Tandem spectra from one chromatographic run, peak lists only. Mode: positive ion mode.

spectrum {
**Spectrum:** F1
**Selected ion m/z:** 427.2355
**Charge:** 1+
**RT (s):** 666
mass/charge;int
140.1068;100
341.0647;100
359.0753;78
193.0492;72
149.0231;50
217.0855;45
111.0440;24
261.1122;18
203.1270;15
129.0546;14
149.0598;12
101.0598;12
183.0621;12
185.1164;11
199.0752;11
133.0856;11
295.1515;10
123.0419;10
181.0832;10
139.1115;9
255.1198;8
123.1162;7
195.0991;6
109.1008;6
209.0799;6
123.0794;6
404.1403;6
104.1076;5
}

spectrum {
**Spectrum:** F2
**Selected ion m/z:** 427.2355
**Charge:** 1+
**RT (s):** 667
mass/charge;int
269.1566;100
410.3148;85
409.2654;60
315.2535;56
341.1006;50
185.1560;26
287.2014;20
367.3152;17
296.9780;15
129.0683;15
395.1753;14
369.2828;10
353.2170;10
140.0738;9
193.0850;9
391.2063;9
295.2405;8
386.2493;8
342.1833;8
381.2755;7
235.0695;7
203.1443;6
339.2772;6
418.9815;6
351.2397;5
271.1928;5
255.2496;4
267.3117;4
}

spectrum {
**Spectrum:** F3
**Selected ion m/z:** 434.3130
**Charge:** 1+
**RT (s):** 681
mass/charge;int
416.4353;100
376.3699;62
322.9172;60
417.3052;48
402.3793;19
324.9435;16
321.0307;15
322.1154;15
399.3784;14
350.3495;14
324.0891;14
332.3628;12
387.3875;10
374.2644;9
389.4324;8
378.0874;8
425.9548;8
391.9407;8
357.2710;7
393.0385;7
139.1004;6
320.1432;6
390.1850;5
388.4618;5
364.2829;5
415.6528;5
318.3141;5
370.3634;5
}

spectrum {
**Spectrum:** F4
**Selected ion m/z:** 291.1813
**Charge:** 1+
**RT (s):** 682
mass/charge;int
235.1022;100
273.2420;62
221.1751;45
179.0783;18
169.1383;13
245.2695;12
249.2429;11
274.1410;9
263.2699;7
231.2560;6
123.0860;5
149.0746;5
259.1945;4
163.1460;4
193.1696;4
217.2191;4
219.2139;3
175.1792;3
189.2406;3
222.0901;3
272.2300;3
236.0035;3
207.0874;2
151.1904;2
165.1614;2
227.2195;2
191.2280;2
}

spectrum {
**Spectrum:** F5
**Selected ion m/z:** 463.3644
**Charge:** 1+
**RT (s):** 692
mass/charge;int
446.2089;100
376.2816;86
445.3905;67
431.3983;17
403.1883;14
454.7686;13
427.3617;12
405.3182;12
407.1448;9
375.2916;9
404.3270;9
419.4058;7
417.3627;7
389.3143;7
355.2981;6
390.2395;6
351.2818;6
361.4235;6
349.3104;5
444.4909;5
435.3654;4
305.2010;4
418.4045;4
401.3102;4
428.2736;4
387.1753;4
317.2776;3
407.9365;3
}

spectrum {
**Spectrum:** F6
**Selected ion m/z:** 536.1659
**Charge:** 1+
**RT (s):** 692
mass/charge;int
299.0618;100
281.0511;58
149.0449;51
415.0365;48
344.9763;22
359.0285;17
167.0554;16
221.0842;10
223.0635;10
341.0178;8
239.0947;7
326.9656;5
225.0429;3
503.1073;3
147.0655;2
355.0697;2
}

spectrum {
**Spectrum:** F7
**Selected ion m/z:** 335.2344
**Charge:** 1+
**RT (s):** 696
mass/charge;int
317.2381;100
303.2408;21
265.1859;19
335.2345;8
233.1378;4
299.2318;3
217.1845;3
289.2554;3
279.2342;3
293.2849;2
318.2993;2
307.2996;2
}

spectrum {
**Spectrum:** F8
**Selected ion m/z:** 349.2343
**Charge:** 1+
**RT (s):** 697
mass/charge;int
331.2861;100
199.1920;26
349.2351;24
149.0452;20
317.2650;14
291.3161;11
332.2081;11
313.3617;10
293.1929;10
303.2611;10
307.3086;8
247.2816;7
289.3139;6
181.0919;5
321.2916;5
261.2083;5
123.0167;5
233.0909;5
205.1924;4
251.1915;4
277.1867;4
207.1920;4
265.2440;3
275.1866;3
305.2870;3
163.2074;3
235.1772;3
249.2039;3
}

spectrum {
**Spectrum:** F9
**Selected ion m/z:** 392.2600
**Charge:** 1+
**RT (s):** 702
mass/charge;int
308.1971;100
374.2431;46
307.1841;38
306.1809;12
207.1122;6
290.1839;3
224.1395;3
}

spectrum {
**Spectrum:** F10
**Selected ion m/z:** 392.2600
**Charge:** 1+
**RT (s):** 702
mass/charge;int
374.2654;100
308.2024;25
307.2164;22
306.2422;6
374.8929;6
289.2170;4
290.2084;2
}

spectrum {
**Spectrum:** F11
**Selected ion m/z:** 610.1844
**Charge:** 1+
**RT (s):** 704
mass/charge;int
355.0694;100
285.0093;28
221.0839;24
299.0614;21
149.0447;17
239.0944;16
281.0507;12
400.9842;11
415.0359;10
418.9946;8
344.9761;5
167.0552;5
225.0424;3
266.9982;2
}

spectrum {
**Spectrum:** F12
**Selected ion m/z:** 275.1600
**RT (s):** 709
mass/charge;int
257.1722;100
229.1871;33
233.1448;23
219.0996;23
247.2520;18
217.1888;12
191.1272;8
205.1974;8
215.1971;8
258.1868;8
203.2390;7
175.1590;7
201.0948;7
231.2108;7
187.1823;7
135.1458;6
153.1374;5
148.9820;5
163.0892;5
189.1542;5
240.2000;4
239.2910;4
179.1732;3
177.1763;3
137.1143;2
}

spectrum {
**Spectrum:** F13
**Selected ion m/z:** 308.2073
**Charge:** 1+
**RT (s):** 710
mass/charge;int
207.1122;100
224.1391;55
290.1726;9
290.2029;7
291.1730;6
303.2237;6
290.2327;5
276.1720;5
123.1174;5
123.0807;5
102.0919;5
109.1008;4
280.2637;4
106.8867;3
135.9621;3
260.2023;3
223.1275;3
292.3645;3
149.0598;3
94.8749;3
249.8574;3
91.0383;3
}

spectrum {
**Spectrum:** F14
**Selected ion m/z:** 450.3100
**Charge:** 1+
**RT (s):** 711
mass/charge;int
366.2391;100
348.2279;76
392.2535;69
308.1964;44
432.2823;33
374.2433;30
306.1818;14
377.2605;8
239.1082;8
140.1076;8
265.1541;6
123.1159;5
123.0809;5
162.1251;5
164.1086;5
414.3090;5
376.2628;5
204.0996;4
107.0009;4
124.1392;4
121.0888;4
397.7247;4
311.9315;4
216.9921;4
97.0686;3
}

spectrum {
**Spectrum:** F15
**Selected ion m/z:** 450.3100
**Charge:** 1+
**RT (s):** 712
mass/charge;int
392.2993;100
432.2897;92
348.2159;22
433.2307;14
366.3906;11
390.3156;10
391.3448;8
377.3619;7
376.3002;6
414.4243;6
349.2291;5
338.2914;4
442.0532;4
418.3223;4
406.2553;4
441.3617;4
408.4804;4
387.2808;4
405.2858;3
394.2040;3
375.3080;3
404.3852;3
435.3428;3
409.3726;3
140.1329;3
389.0279;2
320.2344;2
362.1783;2
}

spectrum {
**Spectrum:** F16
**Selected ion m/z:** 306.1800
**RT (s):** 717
mass/charge;int
223.1327;100
288.2507;99
222.0944;57
289.1841;25
250.1643;16
274.1942;14
287.2915;13
243.2071;9
248.1766;9
233.2274;9
192.0409;8
278.0965;8
260.2396;6
166.1164;6
219.1661;5
236.0973;5
178.1033;5
207.0626;5
232.1843;5
221.0924;4
183.1816;4
218.2525;4
206.1579;4
262.2910;4
151.1089;4
179.1021;3
271.1722;3
196.2388;3
}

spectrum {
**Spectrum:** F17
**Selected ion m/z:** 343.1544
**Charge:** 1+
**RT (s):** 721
mass/charge;int
325.2201;100
287.0791;78
221.0704;53
283.1971;26
326.2106;26
297.2183;17
269.1422;16
243.0829;16
255.1117;16
285.2328;16
311.2674;15
205.1302;12
307.1465;12
220.1540;11
149.0622;10
301.2184;7
315.2839;7
217.1377;6
219.1739;6
227.1913;6
231.1626;5
241.1893;5
123.0893;5
163.1569;5
211.1890;5
225.1653;5
281.1302;5
313.2514;5
}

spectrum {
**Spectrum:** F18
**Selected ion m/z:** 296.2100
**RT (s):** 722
mass/charge;int
279.2286;100
278.2966;30
223.1424;19
222.1901;6
280.1933;3
221.1729;3
240.2523;3
261.2812;3
238.2219;2
254.0897;2
}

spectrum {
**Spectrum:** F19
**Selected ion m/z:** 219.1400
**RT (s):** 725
mass/charge;int
201.1688;100
149.0912;52
163.0697;41
135.0612;32
191.1635;22
177.9490;17
123.0776;16
202.1583;13
159.1369;13
161.0889;11
95.0390;6
137.1146;5
175.1406;4
145.0894;4
107.0544;3
96.0823;2
125.0922;2
139.1654;2
}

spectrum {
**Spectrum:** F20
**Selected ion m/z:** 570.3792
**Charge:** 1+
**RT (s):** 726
mass/charge;int
553.4054;100
552.4407;51
512.4695;23
385.4397;20
535.5678;18
510.5218;18
561.7142;16
511.2665;14
534.9543;13
513.3438;12
538.5461;12
392.4008;11
436.4521;10
554.2259;9
507.4736;8
509.4739;8
526.3196;7
399.2152;7
525.5276;7
494.4152;6
452.4503;6
325.3206;6
435.3620;6
486.3903;6
528.1486;5
251.2038;5
466.3674;5
483.4434;5
}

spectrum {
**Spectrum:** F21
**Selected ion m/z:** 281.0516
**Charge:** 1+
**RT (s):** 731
mass/charge;int
263.2290;100
245.2362;32
169.1713;10
145.1365;10
221.2422;10
262.2525;10
225.2310;8
223.1536;8
249.2664;7
211.1338;7
193.1393;6
165.1274;6
207.2111;6
235.2876;6
205.2268;5
197.2047;4
264.3095;4
239.2432;4
137.0912;4
179.1694;3
161.1356;3
253.2487;3
167.2018;3
183.0949;3
153.0027;3
189.1372;3
181.1712;3
151.1892;3
}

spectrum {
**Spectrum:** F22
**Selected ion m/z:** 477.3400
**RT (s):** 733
mass/charge;int
390.2272;100
459.3382;24
460.2929;16
468.9147;11
102.1171;9
376.3362;6
445.2725;5
417.2006;5
377.2975;5
419.3020;5
365.2923;4
441.3743;3
458.4059;3
418.2551;3
403.2815;3
431.3460;3
391.2078;2
389.3367;2
}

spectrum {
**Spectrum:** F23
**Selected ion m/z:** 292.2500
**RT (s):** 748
mass/charge;int
274.2289;100
131.0945;65
170.0902;50
169.1817;39
275.2613;33
113.1216;23
236.1063;13
250.2282;13
246.2894;8
233.1839;6
194.1621;6
151.1474;6
152.1737;6
123.1062;5
234.2393;5
124.0784;5
109.1475;5
191.2066;4
264.2972;4
97.0662;4
142.1790;4
193.1943;4
170.9631;4
257.2202;4
166.1938;4
222.1978;4
176.2145;4
135.0984;3
}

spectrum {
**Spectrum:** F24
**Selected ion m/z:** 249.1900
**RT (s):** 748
mass/charge;int
193.1222;100
135.0804;27
175.1117;20
151.0753;18
178.0942;15
149.0961;12
179.1067;12
231.1755;10
109.1012;10
177.0908;7
165.0908;7
149.0598;6
189.1275;6
230.1622;5
147.0803;5
163.1117;5
161.0958;5
137.0597;4
231.2100;4
123.0806;3
203.1794;3
132.1381;3
107.0493;3
231.1376;3
177.1276;3
192.1102;3
207.1377;3
125.0959;2
}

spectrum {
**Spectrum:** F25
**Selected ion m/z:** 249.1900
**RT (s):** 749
mass/charge;int
231.1577;100
193.1101;97
132.0949;66
135.1129;17
175.0910;17
179.1063;17
118.1519;14
149.1487;14
203.2288;11
221.2360;11
177.0941;8
189.1634;8
191.1593;8
192.0648;7
207.0576;7
165.1636;7
109.1398;7
161.1553;5
213.1963;5
205.2577;5
127.1466;4
176.1357;4
133.0115;3
151.1198;3
153.0923;3
163.1639;3
121.1570;3
230.2612;3
}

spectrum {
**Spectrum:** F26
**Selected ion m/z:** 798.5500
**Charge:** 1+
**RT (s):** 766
mass/charge;int
133.0858;100
277.2161;45
278.2192;42
233.1897;39
234.1929;28
134.0892;25
121.0647;21
177.1118;21
165.0907;16
279.2221;16
147.0803;14
90.0631;13
131.0701;11
235.1962;10
227.2000;8
148.0836;8
178.1154;8
166.0940;8
122.0682;7
175.0964;7
149.0958;6
135.0899;6
191.1063;5
207.9978;5
259.2057;4
260.2085;4
117.0909;4
209.1169;4
}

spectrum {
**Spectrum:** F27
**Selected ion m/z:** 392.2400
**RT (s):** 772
mass/charge;int
308.1863;100
307.1841;75
392.2442;56
306.1810;26
374.2446;3
223.1265;3
}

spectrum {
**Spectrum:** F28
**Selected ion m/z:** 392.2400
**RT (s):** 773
mass/charge;int
307.2584;100
308.2526;87
374.3383;38
306.2706;28
309.2191;13
363.3453;5
364.3185;5
290.2060;4
289.2005;3
223.1450;2
}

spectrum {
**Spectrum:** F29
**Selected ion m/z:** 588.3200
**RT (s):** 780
mass/charge;int
571.2950;100
135.0803;34
136.0836;19
286.1516;14
326.1827;14
327.1858;12
287.1543;9
285.1482;9
325.1795;7
421.2271;6
133.0647;6
420.2245;3
173.0957;3
134.0680;3
174.0991;3
137.0868;3
}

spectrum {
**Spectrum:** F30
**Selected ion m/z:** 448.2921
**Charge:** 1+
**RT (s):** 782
mass/charge;int
140.1432;100
390.2387;40
306.1775;12
309.2728;10
177.0912;10
99.0439;8
181.8560;6
97.0640;6
149.0953;6
121.0641;5
322.0580;5
141.9147;5
182.8872;5
}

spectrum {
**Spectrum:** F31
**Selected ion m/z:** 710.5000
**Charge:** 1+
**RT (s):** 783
mass/charge;int
133.0857;100
277.2158;44
278.2191;37
134.0890;26
234.1925;23
233.1897;23
177.1120;22
279.2224;18
165.0906;17
90.0629;15
121.0647;14
147.0802;12
166.0939;10
178.1148;9
135.0898;7
131.0699;7
235.1970;6
122.0680;5
148.0829;5
106.8906;4
209.1156;4
323.2447;4
175.0949;4
210.1211;4
167.1037;3
259.2063;3
179.1168;3
710.5041;3
}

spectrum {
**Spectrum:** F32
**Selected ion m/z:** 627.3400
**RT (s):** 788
mass/charge;int
609.3905;100
341.3034;73
489.5038;58
610.2658;46
618.6812;31
527.2778;30
569.5352;22
539.4726;20
326.3425;20
595.5318;19
567.6036;16
551.5496;15
568.5724;15
553.5528;15
597.2648;14
497.3634;14
555.8983;12
612.5996;12
616.3154;11
537.4496;10
467.5145;10
244.1743;9
591.4719;9
353.3015;9
343.1918;8
523.4290;8
495.4029;8
532.0491;8
}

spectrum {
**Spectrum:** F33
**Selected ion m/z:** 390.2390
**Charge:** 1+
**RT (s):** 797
mass/charge;int
306.2194;100
307.1410;18
362.2498;5
223.1068;3
}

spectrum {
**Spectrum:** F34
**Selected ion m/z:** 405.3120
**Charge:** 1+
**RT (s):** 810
mass/charge;int
170.0993;100
169.1354;31
387.3249;17
292.2143;6
155.1017;4
388.2834;3
279.1518;3
348.2867;3
330.3537;2
347.3835;2
}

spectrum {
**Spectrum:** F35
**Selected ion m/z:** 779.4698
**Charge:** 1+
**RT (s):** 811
mass/charge;int
762.4197;100
761.4530;100
719.4625;76
747.4700;56
743.5135;33
770.7203;33
607.5398;31
721.6980;24
649.4830;24
744.5640;22
594.0095;21
644.2063;20
677.4404;18
667.1750;17
461.3732;17
579.4117;16
689.4357;15
592.5761;14
726.6267;14
379.3092;14
617.5087;13
668.9835;13
455.2945;13
466.2171;13
633.3192;13
727.6505;13
197.2539;13
321.3282;13
}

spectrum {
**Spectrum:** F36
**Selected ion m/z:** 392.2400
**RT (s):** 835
mass/charge;int
307.2535;100
308.2326;40
306.2674;30
363.3385;6
374.3428;6
309.2187;5
223.2155;3
224.1553;2
}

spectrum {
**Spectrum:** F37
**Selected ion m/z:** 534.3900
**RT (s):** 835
mass/charge;int
133.0858;100
405.2384;58
517.3633;55
279.2221;43
134.0891;42
278.2192;35
165.0909;34
277.2162;30
404.2351;26
177.1115;24
166.0943;22
210.1205;18
121.0647;18
178.1152;17
90.0630;16
234.1927;15
135.0896;14
233.1898;14
209.1168;13
322.2477;11
235.1965;10
323.2466;9
179.1156;9
122.0676;8
147.0804;7
167.0962;6
191.1054;6
422.3195;6
}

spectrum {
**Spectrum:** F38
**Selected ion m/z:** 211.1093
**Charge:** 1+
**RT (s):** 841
mass/charge;int
154.9724;100
193.1326;32
98.9785;19
151.1124;8
165.1552;8
109.1461;5
123.1234;5
153.0941;4
149.1196;4
175.1099;4
}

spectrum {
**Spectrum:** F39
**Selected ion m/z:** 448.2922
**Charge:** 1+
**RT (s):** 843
mass/charge;int
227.2002;100
133.0859;28
390.2386;19
279.2297;10
306.1729;9
210.1490;9
95.0856;8
177.1117;7
291.1915;6
111.0816;4
279.1518;4
132.8621;4
300.7194;4
}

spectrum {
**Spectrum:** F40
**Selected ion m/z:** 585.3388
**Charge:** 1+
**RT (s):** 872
mass/charge;int
216.1229;100
371.2177;76
585.3382;37
123.1169;36
324.2170;12
202.1072;11
331.1862;5
176.0918;5
242.1385;4
159.0651;4
397.2331;4
115.0390;4
298.2013;4
538.3373;3
227.2003;3
}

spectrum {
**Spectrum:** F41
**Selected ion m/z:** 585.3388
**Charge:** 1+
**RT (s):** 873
mass/charge;int
371.1997;100
216.0943;52
538.3770;11
298.2195;9
453.3991;5
567.4051;5
331.2044;4
416.3414;4
372.2039;4
397.2281;3
568.4322;2
159.0381;2
}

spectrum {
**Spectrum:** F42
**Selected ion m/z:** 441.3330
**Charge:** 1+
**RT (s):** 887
mass/charge;int
423.2842;100
441.3266;55
424.3196;47
381.3041;34
392.0089;33
383.2837;20
353.2781;18
400.0716;16
283.2556;15
409.2740;14
406.3882;13
319.2443;13
325.3030;12
385.2192;11
395.2846;10
309.2882;10
405.2186;8
341.2994;8
339.2718;8
365.3405;8
323.1329;8
367.2198;7
269.3152;7
432.7433;6
241.2421;6
337.2936;6
321.3150;5
335.2410;5
}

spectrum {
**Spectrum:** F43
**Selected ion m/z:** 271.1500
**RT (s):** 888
mass/charge;int
121.0647;100
165.0908;47
133.0858;21
271.1505;9
209.1169;8
147.0803;7
93.0699;6
183.1012;2
177.1118;2
227.1275;2
}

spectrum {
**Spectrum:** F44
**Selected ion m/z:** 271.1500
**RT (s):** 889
mass/charge;int
165.0958;100
209.1027;52
177.0798;34
133.0761;25
89.0470;21
183.0768;16
253.1483;12
227.0999;12
121.0720;8
147.0714;2
}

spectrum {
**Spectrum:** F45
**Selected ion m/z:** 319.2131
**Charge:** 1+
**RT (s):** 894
mass/charge;int
263.0889;100
197.1563;80
301.2628;71
137.1800;23
207.0981;19
149.1436;10
165.1777;7
273.2934;7
261.2323;7
135.1280;6
151.1711;5
277.3154;5
123.1665;4
291.3011;4
283.3410;3
191.1111;3
259.2766;3
189.2226;3
302.1748;3
163.1701;3
209.1212;3
287.2269;2
219.1269;2
217.2318;2
177.2028;2
}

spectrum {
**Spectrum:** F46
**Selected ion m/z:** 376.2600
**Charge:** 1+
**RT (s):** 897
mass/charge;int
358.3267;100
359.3311;22
293.2526;19
302.3545;10
341.3122;8
98.0974;5
316.3010;3
344.3143;3
348.3416;3
313.1172;3
340.3330;3
330.3478;2
}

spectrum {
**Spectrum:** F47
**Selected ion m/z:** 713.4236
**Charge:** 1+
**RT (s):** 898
mass/charge;int
499.3787;100
216.1143;69
298.2236;56
581.5049;41
416.2832;12
538.3973;4
159.1229;4
695.6350;4
459.4182;3
704.3772;3
242.2042;2
216.9576;2
500.4923;2
}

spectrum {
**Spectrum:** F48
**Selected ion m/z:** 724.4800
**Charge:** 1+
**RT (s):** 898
mass/charge;int
103.0389;100
104.0422;16
277.2159;14
278.2190;14
233.1895;11
147.0650;9
234.1928;8
165.0906;6
121.0646;6
133.0858;5
279.2223;5
147.0802;4
105.0430;4
235.1169;3
166.0941;2
148.0685;2
148.0837;2
}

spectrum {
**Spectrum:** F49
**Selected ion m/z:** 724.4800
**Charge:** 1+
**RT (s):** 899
mass/charge;int
706.5061;100
707.5511;49
235.1107;33
278.2336;29
277.2064;25
594.4268;24
279.2039;18
322.2434;16
236.1051;15
321.2717;14
323.2215;11
280.1325;10
595.4232;10
191.0573;8
233.1434;8
593.4226;7
234.1657;6
367.2292;6
368.2205;5
255.1687;5
324.1954;5
237.1397;4
299.2363;4
303.3159;4
175.0804;3
412.3274;3
192.1387;3
165.1116;3
}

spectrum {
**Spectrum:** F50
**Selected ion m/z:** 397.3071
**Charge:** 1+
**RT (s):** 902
mass/charge;int
379.3120;100
163.0551;17
337.3088;15
380.3707;12
351.2895;12
365.4338;11
361.3055;9
309.3650;9
275.1823;7
323.3252;7
341.2163;7
267.2542;6
339.3497;5
355.1530;5
378.4037;5
257.2121;5
271.1868;4
149.0822;4
253.1537;4
279.2115;4
269.2507;4
285.2192;4
353.3621;3
225.1437;3
335.2802;3
319.2377;3
223.1607;3
208.2461;3
}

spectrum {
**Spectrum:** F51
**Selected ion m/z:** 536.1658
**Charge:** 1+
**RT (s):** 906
mass/charge;int
299.0612;100
281.0507;57
149.0446;50
415.0358;47
344.9756;21
167.0551;16
359.0277;15
223.0630;11
221.0837;10
341.0174;8
239.0943;7
225.0420;4
326.9647;4
355.0695;3
503.1053;3
147.0653;2
}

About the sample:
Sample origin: Homo sapiens
Acquired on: LTQ Orbitrap Velos
Study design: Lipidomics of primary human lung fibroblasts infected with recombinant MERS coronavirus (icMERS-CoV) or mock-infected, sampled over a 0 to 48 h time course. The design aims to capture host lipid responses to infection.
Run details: material: primary lung fibroblasts; method: lipidomics LC-MS/MS, HSST3 column, positive mode; treatment: icMERS-CoV infection; time: 12 h
Study: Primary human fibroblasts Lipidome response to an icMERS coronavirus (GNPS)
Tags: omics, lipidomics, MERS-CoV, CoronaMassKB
